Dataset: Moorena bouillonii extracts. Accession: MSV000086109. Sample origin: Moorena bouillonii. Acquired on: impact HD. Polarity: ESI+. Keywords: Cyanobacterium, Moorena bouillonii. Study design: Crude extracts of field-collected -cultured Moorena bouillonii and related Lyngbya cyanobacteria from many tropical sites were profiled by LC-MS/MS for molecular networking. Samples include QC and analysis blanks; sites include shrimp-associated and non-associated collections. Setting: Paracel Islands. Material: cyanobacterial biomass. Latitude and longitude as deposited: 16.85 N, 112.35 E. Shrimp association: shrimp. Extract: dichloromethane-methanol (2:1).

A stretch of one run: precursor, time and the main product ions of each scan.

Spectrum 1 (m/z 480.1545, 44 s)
107.057 [157]
148.089 [1000]
149.092 [118]
170.133 [88]
174.001 [284]
192.083 [129]
196.024 [446]
214.036 [618]
367.215 [98]
477.325 [92]

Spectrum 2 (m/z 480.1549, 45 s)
107.057 [162]
148.089 [1000]
149.092 [113]
170.133 [94]
174.001 [259]
192.083 [142]
196.024 [473]
214.036 [556]
251.123 [412]
477.326 [109]

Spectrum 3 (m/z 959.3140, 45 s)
131.024 [235]
148.089 [1000]
158.095 [98]
192.083 [351]
196.024 [191]
288.148 [166]
349.204 [201]
611.104 [117]
923.340 [179]
959.315 [624]

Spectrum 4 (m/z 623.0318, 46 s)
393.964 [175]
413.971 [126]
415.967 [117]
455.983 [162]
475.990 [189]
477.986 [349]
540.004 [865]
541.005 [110]
558.016 [275]
623.032 [1000]

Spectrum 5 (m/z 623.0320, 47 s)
331.945 [94]
393.963 [160]
413.973 [101]
415.967 [105]
455.984 [163]
475.990 [160]
477.986 [279]
540.005 [788]
558.016 [234]
623.032 [1000]

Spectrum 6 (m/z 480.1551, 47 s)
107.058 [208]
132.077 [216]
148.089 [1000]
170.133 [279]
174.002 [240]
195.081 [206]
196.024 [467]
214.036 [583]
251.122 [475]
477.326 [202]

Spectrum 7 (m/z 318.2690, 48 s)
91.024 [39]
96.051 [30]
134.071 [45]
148.089 [30]
170.169 [106]
226.200 [57]
300.257 [1000]
301.261 [195]
302.264 [28]
318.269 [573]

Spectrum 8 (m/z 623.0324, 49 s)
331.945 [103]
393.965 [185]
413.972 [97]
415.968 [127]
455.982 [166]
475.991 [178]
477.985 [327]
540.004 [837]
558.015 [272]
623.032 [1000]

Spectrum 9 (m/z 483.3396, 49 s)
86.065 [393]
132.077 [954]
148.089 [210]
170.133 [1000]
171.136 [135]
196.024 [124]
211.077 [209]
214.036 [130]
268.176 [117]
296.174 [194]

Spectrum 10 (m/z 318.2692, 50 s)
91.023 [47]
96.051 [29]
134.072 [40]
146.073 [29]
148.088 [35]
170.169 [101]
226.200 [44]
300.257 [1000]
301.261 [183]
318.269 [517]

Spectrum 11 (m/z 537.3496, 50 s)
223.078 [209]
255.107 [1000]
256.110 [131]
336.168 [320]
337.173 [73]
368.196 [254]
505.322 [194]
506.326 [61]
535.368 [80]
537.349 [857]

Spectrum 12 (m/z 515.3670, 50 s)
86.065 [239]
132.077 [907]
133.080 [65]
139.088 [82]
170.133 [1000]
171.136 [129]
268.178 [63]
296.173 [145]
314.186 [77]
326.223 [142]

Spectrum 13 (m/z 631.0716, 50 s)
100.994 [73]
156.116 [80]
187.077 [111]
215.074 [79]
328.166 [228]
466.103 [232]
595.094 [1000]
596.096 [271]
597.092 [382]
631.071 [67]

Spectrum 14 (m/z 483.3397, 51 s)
86.065 [397]
132.077 [840]
133.080 [94]
139.088 [132]
148.089 [109]
170.133 [1000]
171.137 [141]
211.077 [129]
296.174 [131]
298.189 [133]

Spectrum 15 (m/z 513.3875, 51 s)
86.065 [283]
132.077 [968]
139.088 [95]
170.133 [1000]
171.137 [109]
198.167 [90]
268.177 [73]
296.174 [163]
314.186 [96]
326.222 [120]

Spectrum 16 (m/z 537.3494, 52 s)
223.078 [206]
253.127 [86]
255.106 [1000]
256.110 [133]
336.169 [385]
337.173 [67]
368.196 [265]
505.324 [191]
535.369 [131]
537.349 [917]

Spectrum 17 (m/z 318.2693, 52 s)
91.024 [55]
96.050 [42]
105.042 [46]
134.072 [34]
160.089 [37]
170.170 [116]
226.199 [63]
300.257 [1000]
301.260 [215]
318.269 [564]

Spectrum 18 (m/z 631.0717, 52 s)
100.995 [349]
156.116 [311]
187.077 [368]
215.074 [256]
328.166 [639]
342.182 [316]
466.102 [254]
595.094 [1000]
596.097 [333]
597.093 [417]

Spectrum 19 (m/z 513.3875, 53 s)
86.065 [350]
132.077 [965]
133.080 [60]
139.088 [73]
170.133 [1000]
171.137 [93]
198.167 [84]
296.174 [83]
298.189 [58]
326.223 [177]

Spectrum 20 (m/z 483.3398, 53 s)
86.066 [319]
132.077 [760]
139.087 [86]
148.089 [182]
170.133 [1000]
196.024 [91]
211.077 [128]
270.195 [93]
296.174 [101]
298.190 [254]

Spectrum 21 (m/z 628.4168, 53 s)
100.083 [501]
100.994 [745]
156.116 [607]
187.077 [594]
215.074 [493]
328.166 [1000]
329.169 [188]
342.182 [841]
343.184 [211]
595.095 [495]

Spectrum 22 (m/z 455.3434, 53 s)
86.065 [231]
109.074 [57]
132.077 [766]
133.081 [65]
139.086 [81]
170.133 [1000]
171.137 [111]
240.180 [114]
268.177 [195]
286.188 [63]

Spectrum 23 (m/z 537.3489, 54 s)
223.077 [122]
225.095 [177]
253.127 [727]
255.106 [647]
336.169 [203]
338.183 [116]
366.216 [319]
368.198 [161]
535.369 [1000]
537.350 [501]

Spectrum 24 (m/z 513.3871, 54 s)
86.065 [371]
132.077 [987]
133.080 [77]
139.088 [89]
170.133 [1000]
171.136 [124]
198.167 [59]
298.225 [68]
326.222 [244]
327.224 [56]

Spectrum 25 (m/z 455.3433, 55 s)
86.065 [271]
114.065 [44]
132.077 [858]
133.080 [51]
139.087 [91]
170.133 [1000]
171.137 [124]
240.181 [96]
268.178 [229]
286.190 [76]

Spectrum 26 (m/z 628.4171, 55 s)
86.066 [147]
100.083 [593]
100.994 [534]
156.116 [618]
187.077 [650]
215.074 [474]
314.188 [147]
328.166 [1000]
342.184 [856]
343.185 [230]

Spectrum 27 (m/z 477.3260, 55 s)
148.090 [34]
154.061 [26]
192.116 [31]
193.067 [24]
195.081 [1000]
196.085 [85]
308.173 [508]
309.175 [87]
475.310 [23]
477.326 [624]

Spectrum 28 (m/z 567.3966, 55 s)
181.063 [108]
253.127 [356]
285.155 [591]
366.218 [335]
398.245 [158]
491.306 [121]
535.370 [236]
536.375 [86]
565.382 [223]
567.395 [1000]

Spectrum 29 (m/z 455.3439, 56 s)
86.065 [269]
114.064 [56]
132.077 [871]
133.080 [63]
139.088 [88]
170.133 [1000]
171.137 [129]
240.181 [135]
268.178 [204]
286.190 [91]

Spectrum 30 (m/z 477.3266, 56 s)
192.118 [32]
195.081 [1000]
196.085 [100]
308.172 [459]
309.176 [74]
477.326 [602]
